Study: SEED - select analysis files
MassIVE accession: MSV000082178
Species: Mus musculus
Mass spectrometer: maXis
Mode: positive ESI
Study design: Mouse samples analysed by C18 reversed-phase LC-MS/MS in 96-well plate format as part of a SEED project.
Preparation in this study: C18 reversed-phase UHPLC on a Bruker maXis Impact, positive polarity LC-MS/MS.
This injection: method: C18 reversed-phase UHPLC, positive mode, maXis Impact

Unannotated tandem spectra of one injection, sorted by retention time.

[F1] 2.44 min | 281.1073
123.0794	999
281.1060	243
122.0697	150
124.0817	75
120.0796	67
135.0924	57
165.0747	46
149.0689	38
82.0529	37
279.1005	36

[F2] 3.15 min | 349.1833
349.1820	999
311.1043	165
211.0849	150
301.1164	135
283.1099	110
86.0966	105
221.0715	97
265.0974	92
347.1239	88
331.1276	86

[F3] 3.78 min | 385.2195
385.2207	999
383.2058	203
182.0485	196
194.0488	154
86.0955	117
105.0693	114
283.0657	107
301.1821	104
110.0701	102
159.1157	91

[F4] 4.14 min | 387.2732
205.1315	999
220.1336	530
237.1609	277
149.0598	207
178.1200	184
121.0656	168
206.1330	83
221.1372	74
385.2099	47
238.1642	46

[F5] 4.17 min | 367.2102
367.2111	999
365.2420	154
110.0717	95
105.0689	79
365.1834	78
349.1973	77
213.0831	75
133.1025	74
332.2213	73
91.0553	70

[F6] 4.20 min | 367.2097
367.2085	999
148.1125	123
107.0492	108
349.1971	103
105.0695	90
187.1124	86
120.0797	81
110.0701	77
191.0905	72
124.0772	72

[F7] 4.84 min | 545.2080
527.1994	999
355.2646	633
545.2096	569
447.2412	532
411.2213	490
429.2317	440
528.1971	352
543.3300	296
509.1887	250
448.2464	222

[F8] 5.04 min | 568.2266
527.1988	999
545.2086	515
447.2420	479
429.2316	454
411.2197	437
528.2011	297
509.1885	211
465.2521	182
448.2473	148
546.2130	135

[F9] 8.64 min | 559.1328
559.1321	999
357.0729	155
285.0095	70
223.0638	70
301.0590	64
224.0656	54
240.9188	51
225.0397	47

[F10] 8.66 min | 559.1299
559.1321	999
301.0580	58
357.0641	58
225.0589	57
287.0085	54
223.0574	47
300.0678	45
358.0656	42
158.9613	39

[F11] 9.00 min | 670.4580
670.4567	999
175.1348	69

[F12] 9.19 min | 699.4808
699.4768	999
117.0897	101
563.3841	85
447.2885	81
175.1312	71
157.1027	57
505.3265	57
679.4491	46

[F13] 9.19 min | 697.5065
563.3752	999
175.1317	990
117.0908	948
99.0807	879
447.2926	760

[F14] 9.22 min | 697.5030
117.0923	999
563.3768	679
389.2568	595
233.1796	567
175.1363	517
447.2940	505
311.2949	471
255.1562	466
505.3388	455

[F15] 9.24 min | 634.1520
634.1516	999
357.0699	227
358.0684	194
356.0724	123
225.0631	104
226.9519	103
302.0597	101
300.0658	96
362.0298	92
301.0608	88

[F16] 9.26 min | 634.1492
634.1536	999
225.0546	210
87.0444	181
226.9518	177
358.0615	173
357.0595	153
631.4030	132
299.0591	111

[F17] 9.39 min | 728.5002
728.5015	999
447.2899	89
175.1307	75
117.0901	71
563.3809	37
389.2537	35

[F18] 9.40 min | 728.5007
728.4995	999
117.0906	96
389.2513	73
233.1732	49
621.4240	45
215.1480	32
679.4684	31

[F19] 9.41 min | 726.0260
233.1747	999
117.0888	717
447.2962	596
175.1299	482
389.2535	467
621.4139	335
186.1283	328
563.3795	285
505.3242	275

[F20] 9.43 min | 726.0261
563.3792	999
233.1730	903
117.0911	819
389.2520	602
447.2874	536
186.1280	518
505.3420	500

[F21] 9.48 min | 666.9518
87.0443	999
646.4245	498
646.9340	410
117.0914	247

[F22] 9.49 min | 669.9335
669.9349	999
87.0437	290
533.3309	57

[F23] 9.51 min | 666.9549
87.0440	999
646.9196	437
203.1311	296
646.4258	214

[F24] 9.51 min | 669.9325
669.9331	999
87.0447	263
646.4294	124
646.9427	60

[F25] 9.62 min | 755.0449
117.0896	999
186.1237	938
175.1327	916
621.4160	604
447.2980	585
389.2503	559
505.3369	543
87.0436	532
679.4626	494
157.1032	475

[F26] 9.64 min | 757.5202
757.5212	999
117.0927	52
505.3351	49
447.2872	48
621.4177	43
157.1039	35
389.2555	34
679.4612	32
233.1758	31
563.3764	31

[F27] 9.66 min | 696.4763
87.0440	999
203.1280	500
675.4479	470
675.9612	339
417.2470	273

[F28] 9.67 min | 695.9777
87.0447	999
203.1272	364
117.0901	266
675.4474	249
693.4453	233
563.3675	171

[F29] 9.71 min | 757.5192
757.5219	999
505.3315	85
563.3768	75
679.4622	61
389.2474	59
447.2935	56
175.1307	53
755.5186	38
737.4997	38
233.1769	37

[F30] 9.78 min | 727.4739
727.4725	999
725.4911	194
87.0440	182
725.8303	182
724.8162	123
725.1460	118
203.1281	59
704.9733	49
705.4801	46
117.0897	42

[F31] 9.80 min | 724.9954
87.0434	999
203.1277	649
117.0922	325
704.4632	218
145.0871	198
417.2436	196
457.2805	173

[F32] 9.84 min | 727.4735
727.4742	999
87.0433	185
725.8302	179
725.4904	162
725.1550	64
704.4828	50
724.8193	44
200.1217	40
203.1262	38
417.2475	35

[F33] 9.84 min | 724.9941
87.0438	999
261.1718	387
704.4691	387
591.3721	260
475.2891	254
81.0321	238
438.3014	238

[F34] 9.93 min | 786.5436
786.5400	999
783.8795	501
784.2095	410
783.5425	320
784.5386	188
784.8858	94
175.1341	79
447.2974	77
505.3383	70
563.3841	65

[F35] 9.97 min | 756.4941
756.4942	999
87.0433	144
203.1280	72
341.1941	36
733.9830	34
417.2399	31
475.2888	30
145.0874	26

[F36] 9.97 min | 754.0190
87.0442	999
203.1264	199
533.3377	168
261.1649	152
145.0843	122

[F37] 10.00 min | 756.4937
756.4955	999
87.0448	160
203.1270	29
754.0194	25

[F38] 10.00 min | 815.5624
815.5628	999
117.0901	99
505.3386	77
679.4639	74
447.2904	70
563.3837	67
186.1237	51
175.1351	51
621.4171	49
389.2531	39

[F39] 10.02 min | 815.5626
815.5651	999
621.4174	67
186.1246	59
679.4609	57
175.1342	56
117.0893	55
447.2948	53
505.3336	50
563.3755	50
737.4998	41

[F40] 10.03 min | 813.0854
117.0916	999
175.1349	620
389.2563	565
447.2919	534
505.3394	515
621.4179	502
795.5418	502
563.3737	482
679.4623	459
233.1744	425

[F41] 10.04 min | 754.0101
87.0437	999
203.1234	292
200.1194	262
145.0882	234
591.3751	184
750.9909	182
752.1901	173
233.1760	171

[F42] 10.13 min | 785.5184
785.5157	999
783.8774	428
783.5406	315
87.0439	208
203.1289	72
409.2662	53
496.3282	48
467.3100	47
737.4993	44
525.3553	42

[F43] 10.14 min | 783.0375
87.0437	999
203.1289	360
175.1348	219
261.1695	200
525.3538	195
117.0921	190
409.2718	178
496.3275	172
438.2857	160
447.2920	151

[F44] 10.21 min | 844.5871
844.5836	999
505.3348	71
117.0916	64
157.1036	63
447.2903	58
563.3784	55
679.4520	54
737.5064	48
175.1355	45
621.4164	44

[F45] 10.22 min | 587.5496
587.5492	999
216.9236	34

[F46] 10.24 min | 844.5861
844.5836	999
447.2902	77
505.3357	67
175.1333	62
117.0916	62
186.1261	59
737.5036	59
795.5496	54
157.1044	50
679.4599	50

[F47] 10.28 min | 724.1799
438.2844	999
117.0925	917
233.1743	714
496.3332	658
505.3347	649
87.0437	619
186.1273	588
467.3120	571
679.4626	554
525.3553	549

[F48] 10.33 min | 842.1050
447.2949	999
157.1037	924
563.3771	866
117.0925	833
389.2520	734
505.3341	731
175.1330	678
679.4636	657
737.5031	613
621.4201	601

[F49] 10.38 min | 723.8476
409.2670	999
186.1248	779
467.3198	779
87.0433	665
389.2486	506
622.4352	479
496.3318	469
157.1213	465
438.2918	465
447.2881	458

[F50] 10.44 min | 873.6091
873.6045	999
186.1260	79
505.3350	75
563.3779	58
389.2517	57
447.2964	57
737.4995	56
621.4169	55
679.4603	55
117.0914	49

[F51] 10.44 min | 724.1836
389.2535	999
621.4152	916
117.0910	739
496.8235	677
438.2884	645
447.2949	630
525.3553	562
233.1709	500
563.3795	489
722.5011	463

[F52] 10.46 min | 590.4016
587.5485	999
590.4039	728
588.5535	510
587.4468	56
588.3932	56
389.2537	51
587.4136	43
447.2899	40
563.3771	38
505.3400	33

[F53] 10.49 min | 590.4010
587.5484	999
590.4017	984
588.5514	386
588.3893	55
447.2915	44
467.3189	40
505.3394	39
563.3760	39
322.8686	37
438.2860	34

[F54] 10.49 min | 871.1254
505.3320	999
117.0905	964
563.3820	956
175.1341	844
389.2561	702
99.0817	698
679.4578	686
737.5018	686
621.4142	603
447.2904	593

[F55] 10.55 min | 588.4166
447.2932	999
389.2524	964
409.2690	827
505.3339	761
563.3754	695
117.0918	664
331.2016	588
313.2003	573
216.9226	563
157.1044	522

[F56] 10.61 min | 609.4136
609.4149	999
447.2903	94
563.3815	81
505.3366	70

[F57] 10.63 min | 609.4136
609.4146	999
389.2526	70
505.3388	57
447.2937	57
117.0904	35
563.3770	35
380.2512	34
313.2019	33
438.8011	31

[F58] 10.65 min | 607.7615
605.4194	999
447.2968	959
505.3383	738
438.2900	653
90.9793	630
380.2440	621
563.3701	580
604.4223	572
233.1758	544
351.2266	513

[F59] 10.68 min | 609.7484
609.7498	999
389.2532	59
447.2923	58
563.3749	48
438.2852	41
505.3372	39
380.2465	32
429.2819	26
117.0906	25
409.2665	25

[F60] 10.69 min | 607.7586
389.2513	999
505.3351	996
563.3817	814
313.2029	768
447.2932	748
438.2927	735
409.2723	656
117.0919	646
467.3114	538
331.2059	527
